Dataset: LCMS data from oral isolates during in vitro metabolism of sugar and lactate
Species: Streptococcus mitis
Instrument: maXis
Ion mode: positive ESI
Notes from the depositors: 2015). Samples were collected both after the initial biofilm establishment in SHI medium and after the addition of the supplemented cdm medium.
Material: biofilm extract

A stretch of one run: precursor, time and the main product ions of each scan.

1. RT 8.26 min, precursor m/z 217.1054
92.8950:15 139.0066:14 149.0121:11 151.9736:7 171.9530:17 176.9367:10 177.0056:10 183.0187:11 191.0585:14 195.9363:12 206.1136:7 215.1334:12 217.1033:100

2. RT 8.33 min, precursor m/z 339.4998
107.0813:9 123.0092:7 162.0042:8 198.9370:8 225.0534:12 239.0646:7 247.9808:8 256.9613:10 265.1317:8 271.0919:8 273.1273:8 274.0754:9 291.0685:9 316.1066:9 331.2119:9 337.1042:100 337.1928:8 337.2736:9

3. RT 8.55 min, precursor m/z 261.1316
123.1197:9 130.0288:7 162.9149:7 163.1487:8 196.9100:10 196.9965:12 198.9624:10 199.0578:9 213.0747:9 216.9941:11 218.1213:8 227.9619:10 230.0913:8 241.9938:8 258.1463:9 259.1418:7 259.1664:24 261.1303:100

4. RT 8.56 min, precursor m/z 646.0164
132.9820:9 160.9799:9 314.1812:9 321.9935:9 329.2081:8 377.7203:8 444.2665:7 495.2064:9 527.4289:7 529.8679:7 557.9230:8 562.9218:11 582.3376:7 602.9913:7 632.8806:8 633.5917:9 644.0098:100 644.4232:8

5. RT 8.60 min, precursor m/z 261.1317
98.9803:14 115.0652:11 132.9613:9 149.0195:12 166.9069:12 172.9541:10 177.9761:8 194.9210:11 200.2107:12 201.2032:11 217.1964:9 219.8914:10 244.9969:11 256.8465:10 259.1153:11 259.1609:27 259.2763:11 261.1312:100

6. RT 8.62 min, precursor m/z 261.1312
128.0124:8 136.0775:6 140.9493:7 141.9766:6 145.0618:9 180.9489:6 186.9301:5 187.0852:7 212.9469:8 222.1787:10 240.8837:9 241.8886:8 244.1815:6 259.1418:6 259.1642:9 259.2476:5 259.2796:7 261.1306:100

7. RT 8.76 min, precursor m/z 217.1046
100.9941:9 122.0180:8 133.9270:7 146.0463:12 165.9673:5 174.9921:10 176.0116:11 188.9135:6 199.0832:6 201.0367:7 206.0881:13 212.9441:10 217.1047:100

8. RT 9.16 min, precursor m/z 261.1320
122.0179:5 130.9996:10 162.9352:6 179.9615:7 184.9949:6 187.0225:7 202.1188:6 215.0605:9 219.1188:9 220.0418:9 231.0945:9 231.8727:7 236.9460:5 241.1461:9 251.1310:6 259.1128:13 259.2782:9 261.1300:100

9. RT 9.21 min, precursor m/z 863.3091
107.9667:7 242.2830:83 243.2852:19 262.9264:8 403.2004:7 482.1796:7 540.0131:13 596.8543:7 622.0262:100 623.0361:17 624.0309:7 640.7002:8 661.3825:8 724.2863:7 770.7109:7 793.9059:9 819.0332:6 820.9709:8

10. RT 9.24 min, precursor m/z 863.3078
184.0732:7 205.0068:7 241.0167:8 242.2840:19 250.9768:12 342.0529:8 504.8997:7 540.0233:7 581.9443:8 606.8734:9 617.9400:7 622.0281:100 623.0334:14 624.3137:8 651.1555:7 714.8486:7 785.7404:8 846.7400:7

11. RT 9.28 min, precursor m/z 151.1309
107.0717:4 120.0806:13 134.0959:40 135.1039:100 136.1084:17 151.1308:17

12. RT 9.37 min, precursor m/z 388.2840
148.0373:14 149.0220:12 178.9360:11 201.1158:10 207.1753:14 211.0981:10 219.0748:10 243.1284:10 261.0388:12 304.9930:11 329.0530:14 331.9511:11 347.0251:14 362.0814:11 367.8644:12 369.8788:11 386.2661:11 388.2812:100

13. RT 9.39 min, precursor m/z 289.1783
136.0032:8 145.9356:10 147.1161:7 150.8912:8 160.0823:7 161.0507:10 177.0163:7 179.1410:8 185.9491:8 214.9234:7 215.1774:6 225.0147:8 231.1824:8 249.1136:9 250.1544:7 269.1817:9 272.9893:7 289.1750:100

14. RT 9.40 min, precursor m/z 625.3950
206.9661:6 245.9408:7 269.9934:6 289.9462:6 331.9582:6 350.8616:5 351.9534:6 393.9693:10 394.9785:6 414.9742:6 415.9753:7 457.9937:6 479.9970:5 540.0069:10 558.0059:6 622.0282:100 623.0321:32 625.3905:31

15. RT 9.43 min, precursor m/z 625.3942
229.9253:4 271.9283:5 290.9213:7 294.2324:4 331.9514:5 333.9386:8 351.9636:4 393.9738:10 415.9713:5 455.9887:10 475.9964:6 476.9911:5 540.0071:9 541.0042:6 558.0217:5 622.0294:100 623.0319:24 625.3931:12

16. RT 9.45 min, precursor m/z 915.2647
270.9886:5 280.0484:4 294.2386:100 295.2449:20 296.2507:7 323.0624:4 334.8583:4 435.1815:4 453.0899:4 587.0300:4 588.1733:4 640.9322:4 643.8983:4 644.0058:13 645.0126:5 672.5515:4 787.8169:4 821.4388:4

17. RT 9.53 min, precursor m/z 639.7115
146.0896:13 190.1136:13 217.0851:14 221.1413:13 234.1413:13 243.1470:13 291.2298:17 292.1631:14 299.1956:12 301.8432:13 302.1738:15 309.2654:14 346.2025:14 365.1342:16 366.1322:20 610.3691:16 632.0500:13 639.7050:100

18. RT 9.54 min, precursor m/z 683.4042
133.0854:18 177.1117:18 204.1016:18 284.1297:17 287.1670:18 331.8532:18 341.2100:21 365.1336:100 366.1496:20 582.6117:17 628.4377:19 639.7211:17 643.9739:17 654.3913:19 668.7117:19 669.0669:17 681.4165:21 683.3963:58

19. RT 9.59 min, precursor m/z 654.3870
188.1048:23 207.0522:24 268.1022:24 272.8218:26 331.1721:26 331.9295:24 341.1958:39 365.1347:76 388.7815:24 441.0260:24 610.0154:61 611.0038:24 624.6938:50 629.3213:41 638.3401:30 641.6127:24 652.3918:43 654.3875:100

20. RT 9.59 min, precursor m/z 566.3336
124.0788:14 155.0933:14 177.1069:18 205.9311:14 207.7831:14 270.1462:22 303.2300:14 311.1972:14 312.2091:15 317.8503:14 353.1881:16 365.1342:16 546.1494:16 549.9512:14 553.9067:14 564.3203:40 564.6551:29 566.3294:100

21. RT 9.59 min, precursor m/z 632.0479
133.0845:17 151.0014:18 210.1133:17 254.1460:33 365.1360:25 366.1298:19 407.2067:17 470.9189:17 495.2554:22 551.6561:17 566.6398:16 569.8754:16 610.0258:100 610.3589:37 610.6860:37 615.3427:24 616.3382:19 630.0078:34

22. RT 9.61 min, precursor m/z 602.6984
119.0899:19 133.0856:22 144.0759:23 149.0973:19 188.1030:27 210.1132:24 251.0770:18 459.2533:17 507.7656:17 551.6515:17 557.0539:17 580.6696:64 581.0026:100 581.3416:70 581.6805:25 585.9849:39 599.9772:23 600.3018:23

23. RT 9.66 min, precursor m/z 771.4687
102.0671:7 117.0895:6 133.0850:9 161.1266:7 191.1029:6 265.1627:7 312.1740:6 365.1277:7 410.3173:6 541.6751:6 673.9461:6 727.4306:8 727.9268:11 728.4385:6 768.4370:6 768.9942:9 769.4748:8 771.4612:100

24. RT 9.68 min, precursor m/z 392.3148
162.9481:8 228.0222:10 229.0331:8 236.1627:9 239.1110:10 257.2679:9 266.8946:8 300.3639:11 314.2027:9 328.1945:11 328.9980:10 331.9476:9 338.0306:8 371.2581:8 375.9744:13 377.3687:10 381.3769:11 392.3124:100

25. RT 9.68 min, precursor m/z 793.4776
113.0589:8 166.0828:8 172.0395:8 184.0732:8 223.1499:9 252.9101:8 291.2298:8 364.6651:8 365.1363:14 433.2449:9 504.7790:8 573.0010:9 702.7516:9 749.4482:13 749.9282:10 782.4357:9 790.9875:10 793.4742:100

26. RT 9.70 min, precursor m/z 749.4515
124.0778:23 144.0762:15 225.1313:13 243.1595:14 365.1411:14 381.1010:13 406.2878:23 444.7158:20 551.1700:13 646.8105:13 653.8703:13 683.4183:15 713.8586:14 720.4354:15 726.1142:15 736.4150:13 747.4724:15 749.4431:100

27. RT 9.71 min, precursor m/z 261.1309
101.9545:6 141.0155:5 158.9362:3 179.0026:4 188.9519:5 203.1418:4 220.9287:4 222.1847:5 235.9915:4 245.2308:4 258.2840:4 259.1067:5 259.2805:4 261.1300:100

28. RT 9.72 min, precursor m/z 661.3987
102.0678:14 177.1065:14 221.1412:14 341.2045:15 341.2256:42 357.0397:20 362.9133:27 365.1342:30 366.1367:19 380.9248:18 552.4650:17 592.0072:14 639.7000:14 640.6854:14 659.0104:28 659.3354:15 659.6815:15 661.3959:100

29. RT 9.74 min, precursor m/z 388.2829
130.9952:10 198.0989:9 221.1270:7 233.8958:10 260.0719:7 267.2687:10 274.0461:10 279.9153:9 286.0385:9 302.9494:10 303.2682:7 340.8504:10 346.2397:7 350.1763:7 360.9880:7 381.8629:7 386.1920:8 388.2820:100

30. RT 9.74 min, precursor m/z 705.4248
133.0923:20 184.0708:66 190.1164:16 331.7011:18 365.1341:26 366.1277:16 375.1992:17 379.0912:17 388.2924:22 392.3047:20 406.8840:18 408.8893:16 410.0915:17 644.0209:26 682.0197:18 696.4927:18 703.5518:17 705.4223:100

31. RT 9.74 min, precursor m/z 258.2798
109.1010:18 140.0106:21 152.8855:18 157.9967:15 160.9776:17 227.1245:25 256.2606:25 256.3005:36 258.2795:100

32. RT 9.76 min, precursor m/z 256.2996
111.1204:13 142.0099:11 165.9802:10 168.9005:8 182.9571:10 206.9720:10 207.1009:13 213.9153:9 214.9207:10 217.0852:9 217.1644:7 226.1149:12 236.2637:6 236.8575:6 256.2993:100

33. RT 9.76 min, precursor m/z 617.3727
102.0671:11 133.0877:10 160.0874:9 253.1349:12 276.1587:13 303.0152:9 317.0879:10 317.2014:9 366.3507:10 539.9994:12 551.8431:12 580.6680:9 611.6484:11 614.3240:12 614.6496:11 615.3261:9 615.5053:9 617.3666:100

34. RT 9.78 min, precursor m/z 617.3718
133.0877:7 177.1065:14 206.7974:7 255.1590:7 259.0811:7 313.3248:7 320.2445:7 322.9265:7 449.2389:7 453.8656:7 460.7987:7 477.7152:9 477.9952:7 479.9667:7 557.1534:7 614.6419:7 614.9690:8 617.3661:100

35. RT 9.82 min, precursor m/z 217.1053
128.9796:8 128.9868:6 130.9725:7 133.9340:6 135.0002:9 177.0721:11 186.1257:10 193.0115:7 201.9239:8 204.1188:11 205.9226:7 213.9590:6 217.1037:100

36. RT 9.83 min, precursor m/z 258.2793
101.9505:11 125.1309:9 133.0510:15 144.9805:9 169.9809:8 177.9232:9 187.1480:7 212.9152:11 217.1586:17 240.2635:6 246.9949:11 253.9684:10 256.2646:13 256.2990:27 258.2788:100

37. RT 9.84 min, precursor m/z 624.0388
331.9523:5 351.9602:3 393.9701:7 413.9791:3 415.9707:4 455.9823:4 475.9951:4 477.9883:5 540.0057:11 558.0169:6 622.0283:100 624.0355:4

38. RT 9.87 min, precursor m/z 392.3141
145.0139:10 169.9937:10 268.8651:11 285.9811:11 289.9053:10 317.9601:10 343.0141:15 349.0039:10 349.1229:10 350.0681:10 351.1860:10 353.9554:11 355.9687:11 370.7481:11 371.1889:10 371.2579:12 390.2975:27 392.3137:100

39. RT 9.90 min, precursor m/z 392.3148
136.0032:9 181.0292:7 204.9326:7 208.9062:8 222.8763:7 253.9904:9 280.9115:6 288.1323:7 316.9495:7 324.9610:8 325.0686:6 333.8829:6 338.0231:7 341.1111:7 352.1713:7 379.6956:8 390.2945:14 392.3114:100

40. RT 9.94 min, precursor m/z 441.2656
123.1176:12 145.0164:13 146.0787:22 194.8989:11 240.1462:11 302.1463:13 315.2195:11 340.9312:11 351.9550:11 353.2704:12 378.3514:16 380.2623:11 391.0530:11 396.0712:14 404.6566:15 408.9718:12 422.3000:13 441.2653:100

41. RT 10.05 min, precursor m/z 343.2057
145.9117:70 163.0737:82 164.9460:92 174.1868:100 178.9174:71 186.0849:66 188.1649:55 220.1219:72 230.2485:84 238.9541:86 266.8426:71 278.8907:61 281.9066:80 282.1473:80 286.9716:67 289.9665:71 310.3096:61 341.2657:63

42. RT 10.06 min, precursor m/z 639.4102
127.0371:2 217.0705:1 271.1504:2 278.9505:1 287.2346:1 303.1330:2 324.9612:2 327.2297:2 371.1546:2 375.2030:2 393.2285:2 419.2188:2 420.8086:2 553.2948:2 567.3157:2 600.5459:2 615.3554:2 639.4070:100

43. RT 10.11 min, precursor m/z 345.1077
137.1336:8 147.0727:8 156.1366:20 184.0705:6 215.0899:5 230.9526:6 231.2521:7 233.0898:5 264.2707:5 279.8419:5 280.9450:5 300.1258:7 302.9770:5 306.9739:6 342.3735:9 343.2277:8 343.3737:6 345.1059:100

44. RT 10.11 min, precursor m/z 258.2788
110.9777:25 128.9827:15 149.1411:19 160.1176:15 163.1437:16 169.1023:12 196.8486:14 204.1073:25 217.1526:10 218.0803:26 220.9405:15 236.0831:11 236.9095:19 236.9892:26 258.2769:100

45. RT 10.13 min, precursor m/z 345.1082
100.0719:3 105.0360:3 134.9424:2 135.0025:3 138.8918:2 156.1377:26 156.9353:2 157.1382:2 189.0203:3 274.9198:2 297.9508:2 305.2364:3 320.0254:3 342.3694:3 343.1900:3 343.2006:2 343.3829:3 345.1060:100

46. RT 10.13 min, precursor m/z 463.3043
111.0407:4 156.0738:4 156.1385:5 161.1366:4 186.0876:4 188.0556:3 215.0957:4 232.9197:4 243.1161:4 334.8656:4 337.1619:7 377.1952:5 383.0110:4 393.3863:4 404.3243:5 421.1147:3 421.8461:3 463.3004:100

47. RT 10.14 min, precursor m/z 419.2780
95.0850:7 147.9646:6 185.9627:6 212.9906:5 216.0015:4 250.9893:4 262.9136:4 293.1335:4 294.1429:4 301.9629:5 311.2989:5 313.2015:5 341.2104:5 342.9368:6 397.0222:5 417.0080:6 417.2072:6 419.2746:100

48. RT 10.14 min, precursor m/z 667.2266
156.1389:20 187.1152:5 213.1155:5 237.0596:5 252.8404:5 283.1677:6 345.1066:100 345.1664:6 345.2299:5 346.1057:29 346.2338:6 347.1000:15 348.1072:8 363.1154:5 365.1212:6 454.8412:6 588.3085:5 647.9295:5

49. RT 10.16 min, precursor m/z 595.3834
112.0475:8 116.0559:8 172.1178:6 203.9680:6 212.1607:7 260.1232:5 290.1799:8 353.3265:6 426.1203:6 460.8713:8 476.7717:6 485.9850:5 509.2690:6 530.9866:8 539.1026:6 542.2494:6 570.6547:8 595.3797:100

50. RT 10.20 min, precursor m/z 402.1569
109.0635:20 119.0828:13 123.1175:11 145.1026:12 157.1023:16 167.9920:70 173.1315:16 175.1177:14 177.1258:19 193.1645:12 217.1583:18 218.1629:13 235.1681:23 253.8827:11 311.9489:11 312.3322:11 368.7544:13 402.1552:100

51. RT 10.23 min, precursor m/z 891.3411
248.9222:5 270.3127:35 271.3076:10 272.3229:6 433.1994:7 458.9081:6 461.7648:6 483.8421:6 540.0042:6 610.2907:6 622.0262:100 623.0361:24 715.2792:6 752.7448:7 765.7800:8 790.2266:6 832.1805:7 844.7781:6

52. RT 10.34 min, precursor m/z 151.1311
120.0807:13 134.0956:45 135.1040:100 136.1065:11 151.1305:22

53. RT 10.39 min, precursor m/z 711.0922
135.0025:11 147.0027:11 172.1175:31 201.9477:12 226.8607:12 302.9214:15 313.0678:12 349.9380:12 387.0098:100 388.0206:15 389.0061:33 390.0107:26 408.3040:11 471.1024:12 472.1072:12 475.1089:13 529.8867:11 667.9370:11

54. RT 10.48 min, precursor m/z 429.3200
105.0665:10 128.1408:11 136.0636:9 150.9426:12 212.0070:15 273.1176:9 278.8872:12 291.9284:9 300.0809:16 311.2923:20 358.9714:11 363.1539:12 386.7787:10 387.0057:10 424.1791:9 426.1448:11 426.7736:10 429.3171:100

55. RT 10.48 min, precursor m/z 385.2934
150.9059:10 179.9597:12 188.0993:14 206.9834:11 252.8562:10 253.1601:9 277.2212:9 300.9124:10 303.1225:11 312.9091:11 325.1978:11 327.2304:31 328.2368:12 334.3194:9 335.2954:9 337.0323:13 360.8554:15 385.2899:100

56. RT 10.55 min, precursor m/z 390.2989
123.9981:10 150.9305:7 224.1739:7 236.9617:9 267.1386:7 282.8866:7 309.0873:8 320.8735:8 332.1725:7 338.9425:8 346.2842:9 347.0735:7 360.0056:10 365.1480:11 369.0145:7 371.2689:11 375.2686:7 390.2957:100

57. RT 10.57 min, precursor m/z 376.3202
163.0090:13 169.9211:7 186.9220:7 211.9810:9 238.9048:9 273.0453:9 288.9302:7 295.0549:10 309.2236:10 312.9901:7 315.2335:9 316.0467:7 331.2009:8 334.2139:9 335.1970:8 337.1054:8 374.2077:8 376.3156:100

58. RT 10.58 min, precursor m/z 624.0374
245.9387:3 274.9292:4 289.9424:3 291.9352:5 331.9508:4 393.9725:11 413.9770:5 415.9723:5 455.9814:11 475.9956:6 477.9873:6 540.0043:17 558.0205:8 622.0292:100 624.0316:5

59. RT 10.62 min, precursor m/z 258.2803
149.1339:19 156.8855:21 157.1024:21 174.9887:19 197.9784:25 214.1861:11 215.1951:14 227.0376:23 232.9350:13 236.9494:22 239.8625:21 243.2185:34 244.1816:26 256.1296:25 256.2619:36 258.2784:100

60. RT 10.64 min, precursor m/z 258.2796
102.0469:39 130.9291:19 130.9997:27 157.9091:29 161.0937:29 173.0092:27 200.9606:28 214.9148:21 217.1174:29 217.9892:35 220.0244:19 222.0186:45 222.1076:20 233.0655:29 251.9140:27 251.9488:26 256.2601:25 258.2769:100

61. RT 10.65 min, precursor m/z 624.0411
269.9346:4 289.9448:3 291.9387:3 322.2695:35 323.2752:12 324.2771:3 325.2145:6 327.2282:14 329.9586:4 331.9559:5 393.9708:6 413.9734:6 415.9760:3 477.9898:7 540.0043:14 558.0159:5 622.0292:100 624.0356:4

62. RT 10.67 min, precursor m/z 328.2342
125.0908:16 133.0739:17 149.0950:21 187.1507:12 246.0667:17 248.0218:19 284.1465:19 285.7187:16 286.3077:26 287.3233:18 288.3177:14 307.2111:15 309.2727:20 312.2408:11 325.0903:13 326.2971:10 326.3741:18 328.2313:100

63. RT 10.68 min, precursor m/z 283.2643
136.1147:28 149.1314:29 180.0826:23 201.1299:22 220.8518:15 221.1417:27 222.9091:20 229.9436:22 240.1122:25 241.1588:23 247.2451:22 250.1231:35 260.0526:13 262.1139:23 265.1676:29 268.2969:24 271.1774:25 283.2653:100

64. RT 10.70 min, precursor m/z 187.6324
97.9691:79 97.9891:60 100.0026:52 115.9574:47 118.0160:75 118.9728:71 124.1133:57 134.0988:100 135.9454:52 141.9530:60 145.9286:100 149.1145:46 150.1442:59 157.0825:59 161.0761:62 165.0073:46 169.0584:56 179.0027:48

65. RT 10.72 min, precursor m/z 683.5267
295.2057:8 308.2258:14 326.2315:22 338.2382:100 340.2324:10 344.2479:12 356.2478:34 357.2453:21 380.2245:14 384.2404:52 386.2403:28 402.2515:11 619.5049:10 621.5524:11 637.5192:22 638.5245:13 639.5200:10 683.5248:81

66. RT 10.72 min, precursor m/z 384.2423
188.0695:11 277.9942:11 289.1877:11 292.6841:12 294.2261:11 308.2265:28 312.2234:15 313.1993:17 322.2669:17 323.2740:18 326.2364:48 327.2340:18 338.2370:25 344.2474:19 350.7465:18 362.2684:17 370.2694:11 384.2426:100

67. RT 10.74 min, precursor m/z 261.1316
118.9750:7 161.0325:5 177.0483:8 182.1639:5 219.1398:7 219.8622:6 226.0491:3 245.1156:5 249.1327:5 259.1133:5 259.2838:11 261.1310:100

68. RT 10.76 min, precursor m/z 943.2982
175.9510:5 178.0029:4 216.9181:5 288.0278:6 321.2444:4 322.2694:100 323.2757:24 324.2766:11 327.2290:6 380.7632:5 443.3697:5 524.3123:5 644.0143:14 670.8496:5 763.0618:5 794.6918:5 800.9429:6 919.6574:4

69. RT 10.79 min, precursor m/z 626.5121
274.9346:14 322.2725:84 323.2750:34 324.2811:20 325.2761:13 326.2162:22 327.2278:100 328.2287:40 329.0061:15 329.2428:43 348.2385:13 416.9512:13 420.8575:13 433.8664:13 456.9872:17 499.0140:12 623.0322:38 624.0341:26

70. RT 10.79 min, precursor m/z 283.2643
134.9979:75 145.1218:77 156.9054:100 166.0445:71 187.1080:92 203.1446:77 211.1329:48 211.9202:98 215.0082:84 216.9561:74 217.1115:74 222.9537:75 224.2393:57 224.9611:75 228.1003:74 250.8696:84 257.9004:69

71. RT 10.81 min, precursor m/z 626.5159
250.8442:14 272.2861:13 322.2747:100 323.2748:18 325.2164:29 327.2285:69 329.2436:65 330.2476:23 331.2479:14 347.2734:15 369.7868:13 476.9941:18 501.9835:13 539.9993:14 560.9216:13 596.9807:14 623.0294:59 624.0364:36

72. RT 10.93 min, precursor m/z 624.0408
393.9688:5 413.9756:4 415.9701:4 475.9964:3 477.9893:7 540.0029:12 558.0144:5 622.0275:100 624.0336:5

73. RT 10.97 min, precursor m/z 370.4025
131.0886:12 171.9481:9 201.0312:10 208.9120:11 211.0248:9 212.9674:9 228.9668:12 230.2529:12 286.7794:10 287.3155:10 308.8598:10 312.1598:13 327.2252:15 328.2305:9 334.9348:10 360.0167:10 368.3956:11 370.4045:100

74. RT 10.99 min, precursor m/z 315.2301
119.0834:9 165.1552:9 203.9082:7 214.9205:8 263.1911:10 268.3008:11 269.9823:8 271.9184:10 272.2927:10 276.9462:8 281.2018:12 285.2613:6 292.9290:7 293.8937:10 313.2613:11 313.2965:6 313.3247:11 315.2278:100
